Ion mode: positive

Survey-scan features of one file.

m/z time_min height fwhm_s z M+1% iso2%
279.224 14.16 5.0e1 14 - - -
445.100 14.16 4.6e1 6 - - -
141.980 14.17 5.9e1 4 - - -
703.508 14.17 4.9e1 5 - - -
556.419 14.17 4.2e1 6 - - -
639.253 14.18 7.9e1 25 - - -
616.430 14.18 5.1e1 3 - - -
182.961 14.19 9.6e1 21 - - -
615.447 14.19 7.4e1 10 - - -
540.419 14.19 4.7e1 11 - - -
570.431 14.20 1.3e2 3 - - -
452.394 14.20 1.2e2 14 - - -
424.358 14.20 7.4e1 8 - - -
356.379 14.20 6.4e1 10 1 25 -
600.439 14.20 4.7e1 3 - - -
355.272 14.22 4.6e1 10 - - -
482.392 14.22 1.0e2 22 - - -
678.227 14.22 5.0e1 12 - - -
394.334 14.22 4.4e1 17 - - -
526.413 14.23 1.4e2 48 1 37 -
452.390 14.23 1.3e2 23 - - -
584.444 14.23 4.8e1 8 - - -
450.398 14.24 7.6e1 5 - - -
512.398 14.24 4.9e1 5 - - -
572.426 14.25 5.6e1 10 - - -
243.882 14.26 5.1e1 15 - - -
453.398 14.26 5.0e1 8 - - -
662.208 14.26 4.5e1 15 - - -
746.536 14.27 7.5e1 3 - - -
556.421 14.27 4.3e1 6 - - -
659.485 14.28 5.7e1 7 - - -
498.384 14.28 4.6e1 4 - - -
570.439 14.29 1.4e2 27 1 41 -
396.324 14.29 5.3e1 15 - - -
426.395 14.29 4.8e1 19 - - -
462.389 14.31 5.7e1 13 - - -
440.412 14.31 4.3e1 9 - - -
141.983 14.32 7.3e1 4 - - -
542.409 14.33 4.3e1 4 - - -
480.440 14.33 4.2e1 6 - - -
